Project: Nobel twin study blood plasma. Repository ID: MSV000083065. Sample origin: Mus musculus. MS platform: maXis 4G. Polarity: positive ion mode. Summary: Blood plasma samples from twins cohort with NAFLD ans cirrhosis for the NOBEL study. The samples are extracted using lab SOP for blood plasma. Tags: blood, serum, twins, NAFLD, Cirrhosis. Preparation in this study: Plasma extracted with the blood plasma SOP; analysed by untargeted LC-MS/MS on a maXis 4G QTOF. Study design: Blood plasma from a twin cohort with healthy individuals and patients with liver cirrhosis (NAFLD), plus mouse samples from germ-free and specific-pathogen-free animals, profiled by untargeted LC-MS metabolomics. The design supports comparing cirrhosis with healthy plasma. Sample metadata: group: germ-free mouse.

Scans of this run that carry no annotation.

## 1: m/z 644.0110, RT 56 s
(644.012, 100)
(641.748, 11)
(480.856, 14)
(475.421, 10)
(449.938, 10)
(350.965, 13)
(314.112, 21)
(223.076, 11)
(208.968, 10)
(137.023, 14)

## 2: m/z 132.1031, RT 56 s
(132.103, 54)
(122.021, 11)
(120.024, 4)
(93.012, 4)
(90.057, 4)
(87.103, 8)
(86.097, 100)
(86.047, 4)
(85.064, 3)
(84.960, 16)

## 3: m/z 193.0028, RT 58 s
(176.072, 33)
(174.991, 54)
(164.995, 38)
(157.015, 37)
(146.982, 45)
(139.002, 100)
(135.047, 56)
(133.053, 28)
(128.986, 67)
(84.959, 61)

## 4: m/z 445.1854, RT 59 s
(348.943, 17)
(323.970, 18)
(277.032, 15)
(269.093, 34)
(173.049, 16)
(170.916, 15)
(160.077, 98)
(137.046, 100)
(131.049, 16)
(86.098, 15)

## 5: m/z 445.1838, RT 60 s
(346.981, 14)
(345.199, 13)
(269.090, 43)
(268.103, 12)
(177.100, 59)
(170.922, 13)
(161.075, 18)
(160.076, 79)
(138.052, 25)
(137.046, 100)

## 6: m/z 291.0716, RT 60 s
(244.028, 35)
(226.121, 35)
(173.058, 59)
(160.077, 60)
(159.027, 100)
(147.021, 27)
(145.061, 26)
(127.052, 27)
(119.090, 32)
(118.088, 49)

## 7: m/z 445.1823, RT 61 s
(326.049, 10)
(279.036, 9)
(270.094, 10)
(269.092, 12)
(259.980, 10)
(177.105, 14)
(161.077, 10)
(160.074, 91)
(138.053, 13)
(137.047, 100)

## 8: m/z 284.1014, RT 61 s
(275.001, 8)
(261.238, 11)
(190.962, 10)
(189.003, 9)
(186.057, 9)
(180.983, 8)
(170.911, 12)
(153.040, 28)
(152.058, 100)
(135.032, 15)

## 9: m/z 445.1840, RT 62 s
(270.110, 5)
(269.088, 20)
(232.922, 5)
(226.114, 5)
(177.105, 24)
(161.081, 6)
(160.076, 53)
(138.053, 7)
(137.047, 100)
(134.086, 6)

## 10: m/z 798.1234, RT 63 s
(707.846, 1)
(623.032, 3)
(622.030, 14)
(352.953, 1)
(289.962, 2)
(178.105, 6)
(177.103, 66)
(161.080, 10)
(160.077, 100)
(137.044, 2)

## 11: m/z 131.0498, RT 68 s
(131.051, 20)
(128.023, 9)
(120.029, 4)
(109.020, 4)
(103.056, 92)
(102.970, 5)
(90.900, 4)
(86.098, 39)
(85.964, 5)
(84.961, 100)

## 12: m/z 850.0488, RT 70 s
(850.049, 26)
(808.994, 15)
(808.000, 100)
(675.973, 13)
(655.975, 6)
(543.957, 5)
(411.933, 6)
(319.933, 11)
(297.930, 6)
(227.928, 8)

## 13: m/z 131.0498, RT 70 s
(131.049, 23)
(128.019, 5)
(106.029, 8)
(104.056, 7)
(103.056, 88)
(102.973, 18)
(97.988, 4)
(88.952, 5)
(86.098, 40)
(84.961, 100)

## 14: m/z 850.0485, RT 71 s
(850.046, 18)
(809.000, 21)
(808.004, 100)
(432.952, 5)
(256.966, 6)
(248.917, 6)
(245.938, 5)
(236.958, 8)
(203.055, 6)
(166.087, 5)

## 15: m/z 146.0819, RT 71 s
(146.081, 30)
(130.052, 7)
(128.068, 6)
(127.042, 6)
(118.943, 7)
(97.029, 6)
(85.031, 7)
(84.083, 9)
(82.936, 6)
(76.041, 100)

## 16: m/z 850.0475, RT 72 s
(850.051, 15)
(809.997, 5)
(809.008, 15)
(807.999, 100)
(675.978, 5)
(359.955, 3)
(320.922, 4)
(245.939, 5)
(229.923, 3)
(212.915, 3)

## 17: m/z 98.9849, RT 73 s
(98.984, 100)
(80.998, 3)
(80.974, 12)
(80.948, 4)

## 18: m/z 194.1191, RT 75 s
(194.118, 100)
(174.993, 62)
(166.986, 42)
(165.009, 50)
(157.013, 38)
(135.045, 44)
(130.963, 46)
(129.018, 46)
(128.987, 45)
(84.960, 64)

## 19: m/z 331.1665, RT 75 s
(260.940, 8)
(244.153, 5)
(225.059, 6)
(207.020, 5)
(167.092, 23)
(166.088, 100)
(149.061, 29)
(121.083, 17)
(120.082, 64)
(115.920, 5)

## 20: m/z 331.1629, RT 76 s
(233.024, 5)
(230.986, 5)
(201.047, 5)
(196.924, 7)
(167.094, 5)
(166.087, 100)
(149.059, 22)
(121.088, 24)
(120.082, 27)
(112.994, 6)

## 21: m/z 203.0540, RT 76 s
(203.052, 100)
(183.922, 18)
(175.980, 19)
(170.911, 18)
(169.120, 15)
(145.934, 14)
(132.031, 20)
(128.950, 18)
(125.003, 15)
(118.943, 17)

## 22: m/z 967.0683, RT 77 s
(939.459, 11)
(923.969, 13)
(922.009, 100)
(801.734, 12)
(756.857, 11)
(601.460, 12)
(305.175, 13)
(286.053, 10)
(258.960, 11)
(166.083, 19)

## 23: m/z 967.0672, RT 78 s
(923.024, 24)
(922.012, 100)
(790.019, 10)
(659.810, 10)
(611.367, 13)
(473.957, 10)
(389.938, 10)
(265.174, 10)
(153.037, 11)
(151.065, 9)

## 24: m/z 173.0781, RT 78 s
(173.078, 47)
(165.009, 10)
(163.944, 9)
(154.944, 21)
(147.002, 15)
(128.106, 9)
(127.079, 10)
(125.986, 26)
(113.057, 12)
(84.959, 100)

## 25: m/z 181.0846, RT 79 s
(181.084, 36)
(163.939, 21)
(161.919, 13)
(159.969, 44)
(141.959, 100)
(139.962, 20)
(135.009, 13)
(113.965, 45)
(87.952, 19)
(84.960, 32)

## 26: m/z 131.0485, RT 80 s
(131.051, 12)
(128.949, 6)
(113.941, 6)
(103.056, 10)
(86.098, 29)
(84.961, 100)

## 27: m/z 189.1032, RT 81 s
(189.102, 100)
(162.091, 62)
(160.071, 27)
(148.951, 18)
(147.068, 18)
(144.987, 29)
(144.959, 20)
(141.957, 60)
(93.054, 18)
(84.960, 72)

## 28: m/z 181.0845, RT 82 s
(181.086, 100)
(163.941, 45)
(159.972, 49)
(157.978, 33)
(154.964, 17)
(141.957, 32)
(123.042, 19)
(107.951, 25)
(97.969, 67)
(95.011, 19)

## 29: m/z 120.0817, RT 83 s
(120.082, 100)
(110.973, 3)
(103.054, 5)
(93.068, 4)
(91.944, 3)
(84.962, 26)

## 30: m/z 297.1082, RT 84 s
(277.949, 41)
(257.252, 56)
(251.098, 100)
(217.959, 37)
(183.092, 62)
(172.954, 73)
(165.057, 37)
(136.076, 60)
(123.044, 70)
(78.069, 38)

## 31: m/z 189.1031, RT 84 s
(189.103, 100)
(173.081, 14)
(172.075, 19)
(162.093, 43)
(148.956, 14)
(146.064, 24)
(144.958, 18)
(141.962, 34)
(130.168, 15)
(113.964, 19)

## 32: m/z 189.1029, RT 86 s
(189.103, 100)
(162.089, 9)
(161.971, 9)
(159.970, 18)
(149.950, 7)
(141.957, 9)
(133.016, 6)
(100.993, 8)
(100.967, 13)
(84.960, 8)

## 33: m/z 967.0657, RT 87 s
(923.017, 54)
(922.015, 100)
(921.872, 12)
(832.539, 11)
(794.228, 13)
(789.999, 16)
(539.588, 12)
(319.933, 11)
(229.922, 17)
(167.091, 13)

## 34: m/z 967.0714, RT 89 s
(923.006, 12)
(922.003, 100)
(757.785, 11)
(527.097, 15)
(308.071, 12)
(250.915, 12)
(229.923, 14)
(227.927, 17)
(189.939, 11)
(140.035, 11)

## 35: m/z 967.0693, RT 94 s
(923.020, 26)
(922.007, 100)
(796.207, 12)
(769.258, 12)
(667.370, 16)
(631.745, 12)
(433.947, 12)
(320.868, 12)
(225.927, 13)
(175.025, 12)

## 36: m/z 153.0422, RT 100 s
(153.045, 100)
(135.010, 14)
(128.988, 13)
(125.064, 17)
(125.004, 17)
(118.917, 12)
(111.029, 19)
(100.942, 14)
(95.010, 16)
(78.998, 15)

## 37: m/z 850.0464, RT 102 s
(850.055, 25)
(809.000, 19)
(807.998, 100)
(675.984, 6)
(655.318, 5)
(583.965, 6)
(543.965, 5)
(245.942, 7)
(227.927, 11)
(141.026, 5)

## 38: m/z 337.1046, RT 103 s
(337.103, 100)
(237.948, 22)
(184.947, 14)
(176.930, 14)
(166.087, 13)
(161.056, 13)
(160.079, 32)
(150.055, 13)
(140.016, 16)
(132.089, 14)

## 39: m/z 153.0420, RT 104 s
(153.040, 100)
(136.023, 16)
(135.083, 10)
(134.958, 15)
(114.090, 11)
(113.033, 13)
(110.032, 13)
(93.069, 15)
(93.055, 17)
(87.956, 12)

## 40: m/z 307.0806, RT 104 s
(270.984, 17)
(252.019, 17)
(190.876, 17)
(182.795, 18)
(136.041, 14)
(131.053, 29)
(130.051, 100)
(128.074, 17)
(121.101, 15)
(76.041, 18)

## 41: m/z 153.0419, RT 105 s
(153.043, 100)
(143.020, 11)
(137.055, 13)
(136.016, 32)
(134.990, 13)
(133.004, 15)
(118.923, 11)
(117.937, 13)
(99.006, 10)
(78.997, 10)

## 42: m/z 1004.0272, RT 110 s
(945.044, 12)
(944.992, 25)
(943.990, 100)
(766.748, 16)
(529.828, 15)
(452.778, 17)
(442.473, 12)
(338.947, 11)
(216.095, 13)
(86.096, 11)

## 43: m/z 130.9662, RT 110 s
(123.971, 5)
(121.969, 4)
(120.024, 5)
(115.070, 4)
(113.967, 11)
(113.055, 5)
(103.053, 7)
(102.970, 13)
(86.095, 5)
(84.960, 100)

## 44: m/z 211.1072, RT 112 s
(211.106, 100)
(204.971, 13)
(163.941, 14)
(151.040, 11)
(149.062, 13)
(123.073, 10)
(120.963, 11)
(118.940, 11)
(105.936, 27)
(84.958, 10)

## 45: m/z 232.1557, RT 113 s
(232.155, 100)
(207.971, 18)
(205.007, 18)
(176.972, 15)
(161.963, 27)
(145.105, 15)
(144.989, 15)
(144.966, 17)
(143.103, 19)
(85.030, 39)

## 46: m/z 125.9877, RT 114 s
(125.988, 4)
(110.030, 3)
(108.993, 4)
(102.971, 15)
(101.019, 3)
(88.957, 4)
(88.023, 3)
(84.960, 100)
(80.995, 2)
(75.012, 2)

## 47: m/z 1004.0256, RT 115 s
(943.987, 100)
(746.275, 13)
(720.757, 14)
(636.734, 16)
(539.442, 19)
(461.485, 17)
(432.707, 13)
(183.069, 18)
(174.037, 16)
(115.036, 16)

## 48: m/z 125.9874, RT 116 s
(109.026, 2)
(106.986, 3)
(106.965, 2)
(104.025, 2)
(102.974, 14)
(99.998, 2)
(98.060, 2)
(84.961, 100)
(81.069, 3)
(80.941, 3)

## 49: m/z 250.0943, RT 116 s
(250.093, 68)
(242.033, 7)
(221.038, 8)
(204.959, 10)
(202.127, 8)
(190.964, 10)
(178.069, 7)
(158.977, 7)
(136.062, 100)
(115.005, 14)

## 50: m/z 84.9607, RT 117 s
(85.051, 6)
(84.960, 100)
(84.926, 9)
(84.044, 14)

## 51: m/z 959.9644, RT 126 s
(957.997, 100)
(741.291, 21)
(697.820, 23)
(637.673, 16)
(589.719, 17)
(563.956, 16)
(336.814, 16)
(321.920, 16)
(255.962, 18)
(115.038, 22)

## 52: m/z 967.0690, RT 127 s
(923.014, 35)
(922.091, 15)
(922.011, 100)
(866.005, 15)
(831.007, 15)
(686.424, 15)
(664.568, 13)
(269.930, 17)
(228.908, 13)
(126.027, 13)

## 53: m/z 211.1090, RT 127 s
(211.109, 100)
(186.963, 15)
(174.924, 14)
(167.981, 12)
(163.941, 13)
(151.063, 13)
(149.063, 36)
(143.996, 12)
(134.943, 11)
(125.985, 23)

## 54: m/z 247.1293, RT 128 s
(247.131, 69)
(219.056, 28)
(205.014, 24)
(201.123, 57)
(157.036, 22)
(148.064, 19)
(141.996, 20)
(137.030, 18)
(136.064, 100)
(118.920, 22)

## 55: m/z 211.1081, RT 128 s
(211.110, 100)
(205.999, 13)
(183.023, 12)
(181.955, 11)
(164.944, 13)
(164.902, 10)
(163.972, 11)
(153.051, 12)
(152.902, 10)
(139.003, 10)

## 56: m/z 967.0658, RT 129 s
(923.983, 10)
(922.004, 100)
(725.285, 10)
(575.883, 10)
(555.833, 13)
(369.806, 9)
(263.979, 11)
(247.932, 13)
(246.918, 11)
(132.042, 8)

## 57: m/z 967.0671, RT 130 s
(923.026, 30)
(922.008, 100)
(921.958, 23)
(789.994, 18)
(677.971, 18)
(565.971, 24)
(349.884, 16)
(284.870, 14)
(229.926, 25)
(192.061, 14)

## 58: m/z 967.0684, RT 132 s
(923.017, 23)
(922.006, 100)
(757.197, 8)
(677.990, 10)
(611.644, 9)
(582.981, 8)
(453.955, 12)
(295.916, 8)
(247.939, 11)
(181.082, 9)

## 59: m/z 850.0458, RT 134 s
(850.046, 21)
(809.001, 33)
(807.999, 100)
(807.884, 5)
(721.957, 5)
(675.980, 8)
(317.938, 7)
(299.927, 5)
(227.922, 6)
(175.988, 6)

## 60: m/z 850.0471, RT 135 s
(850.054, 10)
(809.005, 17)
(808.002, 100)
(675.976, 10)
(581.848, 4)
(543.952, 5)
(431.936, 5)
(249.116, 4)
(248.914, 10)
(228.908, 5)

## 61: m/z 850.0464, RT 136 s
(850.043, 12)
(810.003, 9)
(809.011, 19)
(808.000, 100)
(675.973, 7)
(335.950, 4)
(299.924, 6)
(245.935, 6)
(207.002, 4)
(175.987, 12)

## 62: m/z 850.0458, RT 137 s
(809.004, 15)
(808.000, 100)
(719.326, 4)
(675.971, 8)
(655.969, 5)
(543.971, 5)
(299.925, 5)
(245.939, 7)
(227.927, 8)
(212.916, 7)

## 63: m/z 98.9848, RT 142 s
(98.985, 100)
(88.025, 6)
(80.973, 11)

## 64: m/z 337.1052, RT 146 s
(337.109, 100)
(268.945, 25)
(258.069, 15)
(176.067, 16)
(151.164, 15)
(146.031, 19)
(141.936, 20)
(131.048, 14)
(131.002, 15)
(116.990, 21)

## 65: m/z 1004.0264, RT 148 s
(945.000, 16)
(943.987, 100)
(811.209, 14)
(795.892, 16)
(737.910, 10)
(734.196, 10)
(586.808, 17)
(529.914, 12)
(520.544, 10)
(227.929, 9)

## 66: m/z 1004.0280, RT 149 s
(944.995, 19)
(943.992, 100)
(792.687, 9)
(789.998, 8)
(764.802, 8)
(739.337, 8)
(701.390, 9)
(622.034, 10)
(435.496, 13)
(279.146, 9)

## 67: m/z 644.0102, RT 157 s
(644.011, 100)
(510.486, 11)
(473.096, 10)
(444.902, 10)
(403.070, 10)
(349.809, 14)
(305.820, 10)
(229.997, 13)
(140.067, 10)
(125.035, 11)

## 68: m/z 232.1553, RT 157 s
(232.154, 100)
(189.067, 6)
(173.082, 8)
(164.983, 7)
(162.971, 10)
(159.036, 9)
(126.093, 6)
(106.944, 6)
(89.059, 7)
(85.030, 70)

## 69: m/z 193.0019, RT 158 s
(193.002, 100)
(183.022, 38)
(177.987, 21)
(176.095, 17)
(174.995, 18)
(157.012, 21)
(148.978, 16)
(135.044, 41)
(133.961, 21)
(130.966, 49)

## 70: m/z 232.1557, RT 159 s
(232.154, 100)
(213.922, 16)
(186.931, 10)
(180.982, 10)
(157.988, 9)
(134.975, 11)
(130.964, 8)
(126.091, 8)
(85.030, 53)
(82.066, 10)

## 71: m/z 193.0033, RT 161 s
(193.003, 98)
(183.017, 44)
(174.989, 100)
(166.987, 36)
(153.949, 28)
(148.981, 26)
(135.043, 39)
(130.965, 43)
(128.991, 43)
(84.961, 44)

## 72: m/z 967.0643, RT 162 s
(924.019, 18)
(923.005, 19)
(922.007, 100)
(813.817, 18)
(771.519, 17)
(706.890, 17)
(600.982, 18)
(336.883, 17)
(314.907, 25)
(132.026, 21)

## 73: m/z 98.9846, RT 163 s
(98.986, 100)
(97.031, 11)
(84.960, 8)

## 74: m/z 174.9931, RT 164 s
(170.969, 14)
(165.008, 22)
(146.995, 49)
(128.985, 17)
(126.963, 11)
(115.038, 12)
(101.062, 14)
(88.953, 11)
(87.046, 12)
(84.961, 100)

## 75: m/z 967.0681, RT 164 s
(923.005, 41)
(922.006, 100)
(821.805, 10)
(810.279, 12)
(734.783, 11)
(722.406, 10)
(677.959, 14)
(301.924, 17)
(261.817, 11)
(246.999, 10)

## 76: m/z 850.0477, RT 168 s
(850.042, 30)
(809.008, 31)
(807.996, 100)
(675.977, 12)
(543.956, 11)
(451.975, 11)
(299.922, 10)
(236.962, 9)
(230.916, 7)
(227.081, 9)

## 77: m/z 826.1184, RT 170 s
(623.027, 11)
(622.028, 100)
(540.009, 6)
(267.941, 5)
(227.931, 6)
(206.101, 8)
(205.099, 43)
(189.076, 6)
(188.072, 39)
(146.060, 8)

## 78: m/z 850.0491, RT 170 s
(809.013, 21)
(808.002, 100)
(675.971, 14)
(665.413, 8)
(248.917, 16)
(245.933, 9)
(236.957, 11)
(227.085, 9)
(205.097, 18)
(188.077, 8)

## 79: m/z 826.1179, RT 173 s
(624.040, 3)
(623.030, 17)
(622.029, 100)
(558.024, 5)
(540.007, 9)
(393.971, 5)
(205.099, 37)
(189.076, 5)
(188.071, 42)
(146.060, 7)

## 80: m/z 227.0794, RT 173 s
(227.083, 100)
(224.913, 13)
(204.965, 21)
(186.961, 18)
(183.110, 13)
(157.990, 19)
(155.118, 29)
(145.926, 25)
(128.949, 34)
(96.006, 13)

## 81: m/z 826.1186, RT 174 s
(624.034, 3)
(623.025, 13)
(622.029, 100)
(540.006, 4)
(477.986, 3)
(206.101, 7)
(205.098, 28)
(188.072, 29)
(159.095, 3)
(146.061, 6)

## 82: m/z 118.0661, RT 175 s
(118.066, 100)
(100.075, 1)
(91.056, 1)
(90.948, 1)
(76.935, 1)

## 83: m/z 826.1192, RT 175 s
(623.031, 13)
(622.029, 100)
(540.008, 5)
(393.968, 3)
(287.952, 3)
(227.929, 3)
(206.101, 3)
(205.098, 29)
(188.071, 31)
(146.059, 13)

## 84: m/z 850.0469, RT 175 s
(850.052, 26)
(809.012, 31)
(807.995, 100)
(675.970, 13)
(635.976, 13)
(377.056, 10)
(305.024, 10)
(227.075, 17)
(205.097, 44)
(188.074, 18)

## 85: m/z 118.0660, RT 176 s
(118.066, 100)
(116.054, 1)
(115.056, 2)
(91.056, 2)
(76.927, 1)

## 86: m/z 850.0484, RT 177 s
(809.005, 25)
(807.998, 100)
(695.980, 8)
(683.026, 9)
(673.202, 10)
(409.198, 8)
(359.034, 8)
(205.096, 8)
(188.072, 15)
(159.092, 8)

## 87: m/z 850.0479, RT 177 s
(850.048, 12)
(809.013, 20)
(808.002, 100)
(807.944, 13)
(299.920, 9)
(248.917, 8)
(227.079, 8)
(205.100, 16)
(188.069, 14)
(146.059, 12)

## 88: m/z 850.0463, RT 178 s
(850.049, 15)
(808.994, 10)
(808.003, 100)
(675.977, 8)
(431.945, 5)
(247.922, 6)
(241.127, 5)
(205.099, 10)
(188.068, 7)
(175.986, 4)

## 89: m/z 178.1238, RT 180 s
(178.124, 100)
(172.954, 17)
(162.004, 8)
(161.078, 8)
(154.942, 16)
(150.015, 29)
(119.895, 8)
(119.049, 12)
(115.956, 12)
(84.962, 15)

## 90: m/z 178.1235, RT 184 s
(178.124, 100)
(168.003, 13)
(154.947, 14)
(152.970, 13)
(150.016, 23)
(149.013, 18)
(136.930, 25)
(131.002, 39)
(119.047, 35)
(84.962, 20)

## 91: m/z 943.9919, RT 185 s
(943.990, 100)
(588.030, 16)
(572.682, 14)
(498.501, 25)
(489.203, 14)
(398.986, 17)
(384.820, 14)
(318.094, 14)
(227.002, 14)
(173.079, 19)

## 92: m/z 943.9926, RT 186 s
(943.993, 100)
(917.649, 11)
(790.989, 11)
(732.445, 11)
(713.468, 13)
(632.089, 13)
(386.816, 10)
(304.900, 12)
(245.080, 15)
(189.095, 11)

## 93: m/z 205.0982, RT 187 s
(205.098, 12)
(190.075, 6)
(189.076, 6)
(188.071, 100)
(181.045, 26)
(159.093, 5)
(146.061, 31)
(144.081, 13)
(143.073, 5)
(118.066, 14)

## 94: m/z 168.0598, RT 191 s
(158.995, 9)
(146.043, 10)
(143.999, 21)
(125.986, 24)
(123.081, 30)
(122.016, 12)
(112.009, 9)
(109.066, 25)
(86.960, 13)
(84.960, 100)

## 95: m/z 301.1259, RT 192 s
(301.125, 100)
(281.158, 3)
(239.977, 3)
(238.066, 5)
(205.032, 4)
(187.047, 5)
(166.097, 3)
(123.116, 3)
(102.091, 12)
(84.087, 3)

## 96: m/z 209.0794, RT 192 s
(209.079, 100)
(196.995, 7)
(196.046, 8)
(191.954, 8)
(168.053, 9)
(164.981, 8)
(151.043, 7)
(146.995, 7)
(145.047, 8)
(107.050, 11)

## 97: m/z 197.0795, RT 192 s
(197.080, 100)
(181.024, 16)
(176.001, 15)
(174.973, 36)
(164.033, 14)
(152.071, 16)
(142.061, 14)
(126.955, 13)
(110.973, 13)
(81.036, 16)

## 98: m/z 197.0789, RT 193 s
(197.078, 100)
(188.073, 12)
(175.106, 15)
(174.036, 16)
(173.954, 24)
(172.950, 13)
(159.066, 12)
(156.121, 16)
(137.109, 13)
(121.000, 11)

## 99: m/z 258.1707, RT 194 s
(258.170, 100)
(248.884, 4)
(241.115, 12)
(240.112, 56)
(195.093, 4)
(140.151, 4)
(132.105, 9)
(123.120, 15)
(86.096, 8)
(84.080, 6)

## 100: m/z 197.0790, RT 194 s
(197.080, 100)
(177.801, 11)
(174.975, 10)
(170.991, 10)
(155.972, 11)
(154.945, 20)
(153.025, 11)
(151.081, 10)
(128.952, 10)
(123.042, 15)
